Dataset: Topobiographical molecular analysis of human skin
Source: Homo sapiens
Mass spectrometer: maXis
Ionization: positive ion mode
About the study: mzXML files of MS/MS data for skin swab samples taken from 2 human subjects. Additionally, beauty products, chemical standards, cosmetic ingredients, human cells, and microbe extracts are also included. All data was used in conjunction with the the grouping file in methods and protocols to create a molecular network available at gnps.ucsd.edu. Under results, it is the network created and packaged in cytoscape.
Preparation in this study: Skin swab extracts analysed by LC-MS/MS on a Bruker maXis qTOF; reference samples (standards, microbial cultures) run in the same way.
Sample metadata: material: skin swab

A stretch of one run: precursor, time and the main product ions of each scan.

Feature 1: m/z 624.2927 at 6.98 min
{163.074, 999}, {221.116, 310}, {369.132, 205},
{105.033, 191}, {164.077, 157}, {353.218, 130},
{427.165, 112}, {177.109, 99}, {215.136, 92},
{508.359, 92}

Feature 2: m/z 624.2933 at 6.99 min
{163.076, 999}, {221.115, 405}, {105.033, 325},
{133.082, 136}, {369.137, 128}, {326.774, 124},
{622.034, 124}, {164.078, 120}, {220.119, 112},
{175.114, 108}

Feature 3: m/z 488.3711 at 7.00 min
{260.147, 999}, {146.098, 938}, {330.237, 908},
{470.345, 908}, {315.177, 696}, {177.165, 666},
{283.263, 666}, {204.081, 636}, {235.960, 636},
{252.174, 636}

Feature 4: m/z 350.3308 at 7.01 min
{151.096, 999}, {333.297, 520}, {133.086, 181},
{334.301, 162}, {271.262, 121}, {332.248, 109},
{108.075, 94}, {128.162, 90}, {141.166, 87},
{330.179, 83}

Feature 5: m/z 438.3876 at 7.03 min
{421.351, 999}, {239.147, 820}, {177.112, 288},
{422.356, 212}, {133.085, 182}, {271.264, 120},
{240.153, 106}, {315.287, 97}, {272.261, 91},
{423.354, 91}

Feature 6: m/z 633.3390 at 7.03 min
{221.135, 999}, {177.114, 790}, {630.230, 790},
{513.377, 767}, {623.441, 767}, {631.440, 744},
{239.084, 697}, {265.103, 697}, {259.088, 628},
{111.070, 604}

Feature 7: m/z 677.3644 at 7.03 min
{675.465, 999}, {557.402, 881}, {177.113, 694},
{421.210, 627}, {174.155, 610}, {456.254, 559},
{428.681, 542}, {558.392, 542}, {296.689, 525},
{124.081, 491}

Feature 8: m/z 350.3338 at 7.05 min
{151.096, 999}, {333.300, 494}, {133.086, 291},
{152.101, 207}, {183.215, 165}, {334.301, 137},
{271.265, 117}, {311.253, 73}, {227.235, 68},
{127.147, 66}

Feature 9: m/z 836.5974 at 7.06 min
{793.527, 999}, {173.149, 443}, {115.114, 431},
{832.526, 397}, {203.165, 329}, {833.619, 318},
{665.826, 307}, {795.522, 307}, {339.199, 295},
{426.753, 295}

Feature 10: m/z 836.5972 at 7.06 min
{832.625, 999}, {793.526, 890}, {794.526, 722},
{243.174, 534}, {833.627, 524}, {214.156, 485},
{272.194, 416}, {117.091, 366}, {289.237, 366},
{215.166, 356}

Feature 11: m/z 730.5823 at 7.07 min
{173.153, 999}, {184.074, 775}, {713.536, 512},
{367.842, 447}, {117.093, 434}, {175.132, 368},
{488.028, 355}, {675.000, 355}, {678.434, 355},
{124.077, 342}

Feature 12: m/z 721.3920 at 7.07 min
{601.434, 999}, {602.431, 401}, {177.109, 372},
{288.149, 233}, {336.962, 233}, {361.733, 219},
{382.840, 204}, {716.641, 204}, {309.160, 197},
{351.886, 197}

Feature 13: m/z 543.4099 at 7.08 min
{534.886, 999}, {535.382, 886}, {133.084, 358},
{540.900, 276}, {537.367, 270}, {523.337, 264},
{177.111, 220}, {330.305, 220}, {537.854, 214},
{520.015, 201}

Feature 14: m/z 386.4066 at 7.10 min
{368.389, 999}, {369.393, 180}, {350.379, 112},
{249.090, 55}, {123.093, 51}, {208.215, 49},
{204.087, 45}, {325.375, 45}, {97.100, 43},
{147.097, 43}

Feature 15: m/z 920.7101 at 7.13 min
{677.976, 999}, {789.991, 999}, {321.929, 496},
{565.961, 470}, {453.947, 308}, {790.995, 237},
{247.933, 204}, {433.943, 200}, {545.960, 196},
{319.932, 194}

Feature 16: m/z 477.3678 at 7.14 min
{468.843, 999}, {471.323, 405}, {469.344, 195},
{471.823, 170}, {370.736, 141}, {285.284, 88},
{475.289, 88}, {469.846, 85}, {459.317, 72},
{202.135, 69}

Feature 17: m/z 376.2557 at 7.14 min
{219.019, 999}, {231.089, 942}, {289.129, 615},
{232.203, 596}, {307.142, 538}, {203.110, 481},
{116.117, 461}, {133.100, 461}, {204.078, 461},
{238.216, 461}

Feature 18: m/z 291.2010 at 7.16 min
{161.059, 999}, {179.070, 411}, {118.040, 222},
{133.064, 212}, {180.077, 87}, {89.044, 55},
{162.062, 55}, {179.104, 55}, {103.054, 53},
{109.065, 49}

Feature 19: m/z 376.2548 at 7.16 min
{203.109, 999}, {289.131, 541}, {232.132, 505},
{347.174, 376}, {185.133, 306}, {174.084, 294},
{173.156, 282}, {363.207, 282}, {126.968, 270},
{330.179, 270}

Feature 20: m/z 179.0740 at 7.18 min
{161.059, 999}, {133.066, 140}, {162.063, 118},
{105.072, 71}, {89.039, 66}, {101.945, 47}

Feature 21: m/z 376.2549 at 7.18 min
{289.133, 999}, {351.170, 567}, {249.109, 462},
{272.197, 417}, {347.171, 417}, {174.093, 387},
{174.050, 373}, {330.746, 373}, {324.198, 358},
{203.111, 343}

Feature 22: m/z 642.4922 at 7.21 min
{353.267, 999}, {173.155, 859}, {231.192, 771},
{295.690, 771}, {562.369, 596}, {178.065, 526},
{270.847, 508}, {146.092, 473}, {347.280, 473},
{328.159, 456}

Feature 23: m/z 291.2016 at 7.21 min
{161.060, 999}, {179.070, 533}, {162.064, 104},
{118.041, 100}, {133.066, 99}, {103.052, 82},
{180.076, 70}, {129.044, 36}, {134.067, 34},
{146.033, 33}

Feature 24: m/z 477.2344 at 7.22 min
{461.351, 999}, {187.102, 966}, {163.112, 870},
{106.074, 773}, {162.060, 709}, {279.074, 709},
{389.175, 709}, {119.083, 644}, {301.209, 644},
{433.365, 644}

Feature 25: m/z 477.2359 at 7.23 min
{271.954, 999}, {222.189, 962}, {135.073, 925},
{161.130, 925}, {277.146, 888}, {88.984, 851},
{119.086, 851}, {299.249, 851}, {219.147, 814},
{160.978, 777}

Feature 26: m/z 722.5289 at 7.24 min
{719.565, 999}, {133.086, 581}, {231.194, 563},
{221.139, 527}, {228.146, 527}, {430.386, 490},
{470.280, 490}, {720.975, 490}, {243.117, 472},
{701.539, 472}

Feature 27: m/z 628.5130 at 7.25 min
{177.111, 999}, {133.085, 988}, {221.137, 524},
{155.098, 440}, {146.093, 375}, {199.124, 366},
{102.068, 348}, {124.080, 312}, {168.106, 281},
{243.153, 261}

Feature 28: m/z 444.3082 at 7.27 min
{347.314, 999}, {151.096, 403}, {348.316, 263},
{133.086, 61}, {215.169, 57}, {157.127, 55},
{364.339, 55}, {135.045, 49}, {223.203, 45},
{384.242, 45}

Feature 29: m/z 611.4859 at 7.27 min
{133.086, 999}, {177.112, 618}, {265.162, 412},
{221.139, 352}, {155.098, 296}, {124.080, 288},
{168.107, 266}, {102.067, 232}, {146.093, 211},
{190.122, 176}

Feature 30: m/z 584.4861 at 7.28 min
{567.443, 999}, {568.444, 302}, {177.111, 203},
{371.224, 157}, {578.367, 143}, {133.082, 128},
{221.136, 94}, {285.276, 91}, {330.309, 86},
{219.111, 77}

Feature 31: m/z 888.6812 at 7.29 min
{157.123, 999}, {215.163, 962}, {449.261, 712},
{369.298, 685}, {273.201, 675}, {177.110, 601},
{243.152, 407}, {269.714, 407}, {295.690, 361},
{886.548, 351}

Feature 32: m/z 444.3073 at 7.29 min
{347.313, 999}, {348.320, 197}, {151.095, 194},
{285.282, 109}, {349.326, 101}, {157.121, 90},
{364.340, 88}, {427.363, 88}, {112.122, 69},
{124.986, 69}

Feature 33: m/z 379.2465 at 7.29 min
{250.086, 999}, {204.081, 266}, {232.075, 226},
{203.073, 156}, {251.089, 130}, {177.072, 105},
{176.063, 74}, {233.076, 74}, {105.035, 63},
{205.083, 54}

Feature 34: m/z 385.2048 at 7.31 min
{272.070, 999}, {232.073, 409}, {370.279, 325},
{371.217, 325}, {175.020, 265}, {383.286, 265},
{185.095, 253}, {334.016, 253}, {365.086, 253},
{178.073, 241}

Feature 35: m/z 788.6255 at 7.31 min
{231.194, 999}, {311.294, 647}, {173.153, 636},
{771.594, 488}, {117.087, 477}, {184.072, 420},
{289.233, 420}, {265.155, 375}, {376.290, 341},
{152.057, 318}

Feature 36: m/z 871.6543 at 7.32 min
{157.121, 999}, {215.164, 449}, {175.132, 262},
{273.204, 210}, {291.215, 181}, {221.138, 170},
{233.174, 138}, {331.244, 138}, {389.286, 130},
{216.169, 109}

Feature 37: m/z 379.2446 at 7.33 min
{250.085, 999}, {232.075, 408}, {204.081, 170},
{178.073, 147}, {205.077, 147}, {233.079, 145},
{251.090, 129}, {176.060, 107}, {187.053, 68},
{209.131, 68}

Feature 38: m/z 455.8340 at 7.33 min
{157.122, 999}, {436.370, 927}, {447.314, 819},
{447.815, 801}, {444.827, 423}, {235.159, 387},
{264.183, 369}, {115.075, 306}, {174.090, 261},
{203.113, 243}

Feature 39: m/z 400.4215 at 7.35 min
{382.402, 999}, {364.381, 260}, {383.412, 173},
{115.112, 99}, {169.116, 99}, {173.152, 91},
{380.254, 91}, {338.390, 83}, {352.400, 70},
{353.382, 62}

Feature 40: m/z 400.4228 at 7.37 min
{382.405, 999}, {383.404, 286}, {398.206, 267},
{124.119, 146}, {175.132, 146}, {259.177, 146},
{265.038, 146}, {221.117, 127}, {225.165, 127},
{227.129, 127}

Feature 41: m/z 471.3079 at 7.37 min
{391.341, 999}, {195.123, 257}, {409.191, 167},
{133.086, 145}, {392.381, 92}, {151.095, 89},
{392.345, 89}, {301.203, 75}, {303.920, 64},
{177.114, 61}

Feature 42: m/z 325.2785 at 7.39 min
{285.278, 999}, {303.282, 639}, {192.876, 409},
{273.261, 360}, {277.981, 328}, {286.281, 311}

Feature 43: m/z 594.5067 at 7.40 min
{145.122, 999}, {217.179, 416}, {133.085, 366},
{289.236, 240}, {124.079, 176}, {219.123, 146},
{221.137, 137}, {134.044, 107}, {190.119, 100},
{177.114, 97}

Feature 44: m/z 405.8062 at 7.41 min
{171.138, 999}, {391.340, 776}, {232.131, 633},
{173.154, 517}, {347.174, 419}, {203.112, 401},
{214.155, 375}, {255.964, 375}, {395.317, 366},
{191.065, 357}

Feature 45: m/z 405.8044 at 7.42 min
{171.137, 999}, {397.285, 851}, {214.156, 570},
{115.110, 511}, {391.342, 488}, {243.172, 481},
{347.175, 392}, {231.193, 363}, {172.144, 355},
{173.154, 355}

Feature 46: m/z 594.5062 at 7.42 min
{133.086, 999}, {177.112, 813}, {124.080, 729},
{102.066, 477}, {155.097, 389}, {221.138, 340},
{145.122, 312}, {146.093, 294}, {168.107, 238},
{243.150, 231}

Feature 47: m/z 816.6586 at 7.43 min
{347.283, 999}, {173.156, 974}, {443.050, 820},
{251.045, 794}, {761.407, 743}, {243.151, 692},
{157.070, 666}, {285.296, 666}, {510.244, 666},
{236.119, 640}

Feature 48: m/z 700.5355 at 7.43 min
{177.112, 999}, {133.086, 624}, {146.093, 575},
{173.155, 531}, {221.137, 517}, {102.066, 356},
{199.126, 322}, {265.164, 317}, {124.078, 239},
{232.131, 210}

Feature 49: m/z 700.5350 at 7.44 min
{177.112, 999}, {133.085, 986}, {221.138, 714},
{146.094, 368}, {199.124, 364}, {155.099, 335},
{243.152, 318}, {168.106, 307}, {190.119, 290},
{124.080, 237}

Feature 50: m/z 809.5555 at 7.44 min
{650.649, 999}, {117.091, 973}, {155.105, 894},
{365.126, 868}, {722.512, 868}, {794.602, 763},
{466.902, 736}, {333.228, 710}, {711.620, 710},
{729.729, 710}

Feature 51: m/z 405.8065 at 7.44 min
{203.112, 999}, {397.789, 941}, {214.159, 732},
{289.128, 662}, {234.122, 488}, {347.170, 442},
{232.129, 430}, {395.314, 430}, {116.112, 372},
{307.141, 360}

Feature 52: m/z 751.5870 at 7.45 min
{115.114, 999}, {133.087, 844}, {102.070, 802},
{731.862, 689}, {173.152, 661}, {719.043, 619},
{177.113, 563}, {117.090, 549}, {283.264, 520},
{231.192, 506}

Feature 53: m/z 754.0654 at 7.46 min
{751.572, 999}, {752.072, 710}, {133.085, 169},
{173.151, 161}, {752.443, 137}, {752.481, 120},
{751.281, 105}, {117.091, 103}, {750.497, 94},
{751.884, 90}

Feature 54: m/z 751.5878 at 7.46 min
{115.112, 999}, {743.567, 666}, {133.086, 562},
{173.154, 530}, {748.853, 500}, {177.114, 458},
{743.056, 416}, {365.136, 406}, {750.060, 406},
{175.127, 385}

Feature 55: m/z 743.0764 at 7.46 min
{231.194, 999}, {173.154, 469}, {115.111, 434},
{269.715, 434}, {133.087, 358}, {298.740, 310},
{144.077, 283}, {102.068, 276}, {250.200, 276},
{117.088, 241}

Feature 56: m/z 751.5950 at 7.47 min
{173.152, 999}, {115.110, 773}, {124.081, 650},
{117.091, 622}, {749.490, 603}, {744.572, 452},
{747.891, 433}, {177.109, 386}, {175.134, 368},
{231.195, 358}

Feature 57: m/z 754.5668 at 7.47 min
{751.571, 999}, {752.074, 996}, {752.579, 522},
{173.152, 231}, {117.091, 149}, {184.079, 145},
{133.085, 139}, {115.110, 125}, {231.197, 125},
{743.053, 123}

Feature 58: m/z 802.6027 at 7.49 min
{283.263, 999}, {785.555, 311}, {284.265, 308},
{221.142, 185}, {799.555, 185}, {133.085, 141},
{800.058, 141}, {184.074, 138}, {177.115, 135},
{265.160, 132}

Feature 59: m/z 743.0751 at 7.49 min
{173.154, 999}, {115.112, 719}, {231.194, 573},
{347.275, 414}, {117.089, 350}, {673.249, 344},
{463.362, 337}, {233.175, 305}, {739.889, 305},
{395.310, 286}

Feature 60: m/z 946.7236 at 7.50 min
{944.673, 999}, {215.165, 788}, {157.123, 692},
{273.200, 595}, {910.619, 557}, {917.903, 500},
{117.089, 480}, {929.684, 480}, {365.174, 461},
{944.995, 461}

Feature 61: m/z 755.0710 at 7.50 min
{752.074, 999}, {751.568, 710}, {752.576, 559},
{753.074, 257}, {173.154, 205}, {231.196, 127},
{283.261, 116}, {743.554, 106}, {184.069, 97},
{682.032, 95}

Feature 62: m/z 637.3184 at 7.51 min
{177.111, 999}, {133.085, 961}, {581.245, 614},
{221.137, 553}, {124.079, 450}, {146.094, 450},
{147.116, 413}, {337.023, 356}, {175.094, 319},
{102.067, 230}

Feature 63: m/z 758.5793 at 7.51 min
{283.263, 999}, {757.026, 389}, {756.035, 342},
{756.523, 337}, {284.267, 276}, {755.532, 260},
{184.071, 221}, {754.551, 177}, {755.052, 138},
{117.088, 116}

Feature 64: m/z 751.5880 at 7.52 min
{173.152, 999}, {115.111, 893}, {743.045, 525},
{231.195, 390}, {117.090, 368}, {743.557, 353},
{749.536, 353}, {119.098, 345}, {175.132, 300},
{233.167, 285}

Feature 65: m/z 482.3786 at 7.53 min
{473.853, 999}, {474.356, 730}, {476.331, 698},
{476.836, 430}, {474.856, 370}, {117.090, 311},
{157.121, 301}, {235.160, 269}, {475.354, 231},
{477.332, 231}

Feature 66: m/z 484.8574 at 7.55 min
{476.333, 999}, {474.355, 737}, {157.122, 725},
{473.856, 497}, {476.833, 497}, {477.340, 481},
{206.139, 391}, {474.855, 340}, {293.201, 307},
{177.118, 277}

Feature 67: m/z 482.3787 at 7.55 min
{476.332, 999}, {473.855, 818}, {474.356, 787},
{157.122, 775}, {474.859, 582}, {206.138, 527},
{476.836, 456}, {290.720, 326}, {215.161, 252},
{261.705, 252}

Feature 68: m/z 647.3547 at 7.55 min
{177.111, 999}, {133.085, 907}, {221.139, 907},
{155.098, 748}, {199.126, 527}, {188.102, 484},
{358.269, 466}, {166.089, 447}, {243.151, 417},
{645.417, 411}

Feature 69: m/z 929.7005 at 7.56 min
{157.122, 999}, {215.165, 637}, {273.205, 239},
{331.249, 206}, {233.174, 181}, {158.124, 166},
{175.133, 166}, {926.208, 156}, {349.256, 152},
{216.166, 145}

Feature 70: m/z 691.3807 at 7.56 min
{571.417, 999}, {572.418, 401}, {689.481, 312},
{142.938, 261}, {133.084, 252}, {177.113, 209},
{239.088, 205}, {391.279, 205}, {681.482, 201},
{221.133, 171}

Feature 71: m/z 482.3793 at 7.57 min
{473.854, 999}, {476.333, 846}, {157.121, 652},
{474.356, 611}, {235.162, 452}, {476.832, 375},
{290.723, 361}, {474.854, 339}, {215.164, 258},
{261.705, 211}

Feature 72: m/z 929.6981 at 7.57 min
{215.163, 999}, {157.121, 604}, {926.483, 534},
{927.486, 290}, {273.205, 252}, {191.104, 248},
{135.079, 225}, {274.208, 194}, {601.545, 186},
{267.130, 170}

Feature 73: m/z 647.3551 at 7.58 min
{527.389, 999}, {337.107, 809}, {567.445, 809},
{199.124, 523}, {177.113, 488}, {161.115, 464},
{133.086, 452}, {543.379, 440}, {232.128, 416},
{567.382, 381}

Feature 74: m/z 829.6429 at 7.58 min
{173.153, 999}, {231.194, 561}, {115.111, 331},
{289.237, 224}, {175.132, 164}, {117.091, 138},
{347.279, 117}, {291.217, 108}, {232.198, 95},
{174.157, 93}

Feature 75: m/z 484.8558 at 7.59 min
{476.332, 999}, {474.358, 312}, {476.836, 284},
{157.122, 209}, {482.872, 209}, {474.865, 178},
{473.851, 170}, {235.160, 162}, {293.202, 158},
{425.336, 158}

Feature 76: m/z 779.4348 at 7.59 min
{659.468, 999}, {660.474, 515}, {678.477, 319},
{699.511, 257}, {133.085, 196}, {293.179, 160},
{679.493, 154}, {691.392, 149}, {184.078, 144},
{265.163, 144}

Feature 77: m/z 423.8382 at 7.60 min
{173.154, 999}, {231.194, 756}, {115.112, 326},
{117.090, 261}, {174.156, 197}, {347.276, 191},
{185.134, 188}, {243.176, 188}, {214.154, 184},
{232.204, 181}

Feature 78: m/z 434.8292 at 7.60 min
{173.152, 999}, {424.331, 882}, {426.305, 882},
{231.193, 766}, {272.195, 572}, {243.175, 533},
{405.215, 533}, {289.236, 446}, {203.111, 407},
{233.177, 407}

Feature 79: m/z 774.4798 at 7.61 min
{677.481, 999}, {678.479, 403}, {679.495, 102},
{771.506, 55}, {173.154, 52}, {673.531, 52},
{674.528, 52}, {659.479, 51}, {383.747, 37},
{255.145, 36}

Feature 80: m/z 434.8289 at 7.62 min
{426.304, 999}, {173.154, 530}, {426.810, 437},
{231.192, 358}, {243.175, 311}, {424.331, 301},
{115.111, 294}, {419.240, 283}, {203.110, 208},
{415.312, 208}

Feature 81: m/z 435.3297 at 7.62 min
{426.306, 999}, {173.153, 447}, {426.805, 396},
{115.112, 323}, {214.156, 315}, {347.174, 311},
{419.244, 268}, {372.206, 194}, {301.720, 187},
{423.830, 187}

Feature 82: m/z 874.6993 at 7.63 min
{289.238, 999}, {870.586, 971}, {871.126, 942},
{829.629, 913}, {871.579, 856}, {231.186, 771},
{735.438, 771}, {830.634, 771}, {463.289, 742},
{841.579, 742}

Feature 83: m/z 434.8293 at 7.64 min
{426.305, 999}, {173.153, 753}, {115.111, 395},
{424.330, 314}, {272.196, 295}, {426.810, 278},
{214.157, 269}, {339.285, 256}, {243.176, 250},
{231.195, 226}

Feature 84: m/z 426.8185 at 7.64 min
{173.154, 999}, {214.154, 713}, {243.176, 563},
{231.194, 436}, {185.134, 318}, {233.174, 315},
{115.113, 277}, {117.092, 262}, {174.159, 259},
{272.698, 186}

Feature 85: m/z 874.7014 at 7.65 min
{829.633, 999}, {870.577, 953}, {383.314, 906},
{872.623, 906}, {873.143, 813}, {871.588, 790},
{441.227, 720}, {830.622, 697}, {463.270, 627},
{232.195, 604}

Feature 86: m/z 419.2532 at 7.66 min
{339.285, 999}, {405.364, 271}, {195.123, 268},
{340.288, 230}, {175.137, 129}, {341.292, 118},
{117.092, 111}, {416.438, 97}, {118.096, 94},
{176.138, 73}

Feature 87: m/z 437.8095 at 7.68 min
{426.807, 999}, {434.786, 921}, {426.300, 879},
{173.151, 808}, {339.285, 765}, {419.244, 652},
{214.154, 538}, {427.307, 496}, {115.112, 446},
{243.176, 418}

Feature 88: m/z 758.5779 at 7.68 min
{757.029, 999}, {756.521, 995}, {184.072, 561},
{755.061, 409}, {754.555, 332}, {755.560, 262},
{231.198, 246}, {272.193, 225}, {115.113, 217},
{214.156, 201}

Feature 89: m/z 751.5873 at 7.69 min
{115.112, 999}, {173.154, 947}, {231.192, 652},
{117.090, 525}, {743.060, 474}, {743.556, 408},
{175.132, 403}, {369.261, 347}, {749.528, 310},
{371.234, 291}

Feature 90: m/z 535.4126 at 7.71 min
{526.886, 999}, {527.388, 812}, {529.363, 441},
{527.890, 415}, {529.869, 266}, {133.086, 227},
{317.702, 218}, {417.249, 209}, {530.369, 201},
{177.111, 144}

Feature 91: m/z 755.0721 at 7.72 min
{752.076, 999}, {751.572, 734}, {752.574, 477},
{753.077, 204}, {173.152, 152}, {115.111, 114},
{117.090, 78}, {233.175, 54}, {743.563, 46},
{231.194, 43}

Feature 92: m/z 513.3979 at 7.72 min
{504.875, 999}, {502.879, 765}, {503.379, 353},
{511.387, 353}, {505.868, 316}, {505.374, 264},
{157.121, 241}, {507.353, 214}, {507.857, 204},
{133.086, 155}

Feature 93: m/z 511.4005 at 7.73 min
{504.873, 999}, {502.874, 767}, {503.379, 387},
{505.368, 341}, {157.123, 191}, {264.184, 174},
{215.164, 162}, {102.067, 135}, {505.861, 135},
{177.115, 119}

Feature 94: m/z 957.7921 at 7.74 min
{659.523, 999}, {660.527, 605}, {658.507, 378},
{321.241, 367}, {657.502, 362}, {882.753, 347},
{337.272, 274}, {883.776, 233}, {265.258, 186},
{339.285, 186}

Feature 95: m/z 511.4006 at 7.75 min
{502.877, 999}, {157.122, 499}, {503.377, 490},
{505.355, 404}, {215.161, 242}, {505.856, 191},
{503.873, 173}, {290.723, 155}, {506.360, 140},
{322.220, 135}

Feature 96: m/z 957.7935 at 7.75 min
{659.519, 999}, {321.239, 913}, {657.507, 607},
{882.754, 478}, {884.755, 271}, {337.274, 250},
{658.513, 236}, {660.522, 228}, {617.507, 200},
{339.285, 193}

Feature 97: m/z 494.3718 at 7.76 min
{482.859, 999}, {485.336, 899}, {175.132, 671},
{157.120, 631}, {233.175, 597}, {491.374, 562},
{491.875, 517}, {483.362, 497}, {485.839, 472},
{492.373, 398}

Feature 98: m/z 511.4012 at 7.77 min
{502.875, 999}, {503.378, 659}, {505.353, 497},
{505.856, 438}, {157.122, 313}, {215.162, 270},
{235.157, 245}, {503.878, 229}, {117.091, 185},
{290.722, 154}

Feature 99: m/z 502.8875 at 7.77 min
{157.122, 999}, {261.704, 720}, {233.178, 433},
{215.164, 324}, {262.207, 315}, {331.246, 312},
{117.091, 307}, {206.139, 303}, {115.075, 291},
{319.744, 275}

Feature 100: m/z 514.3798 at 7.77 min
{157.122, 999}, {505.354, 915}, {503.378, 884},
{502.875, 782}, {511.384, 638}, {503.881, 592},
{505.858, 563}, {235.160, 517}, {215.160, 384},
{206.140, 381}
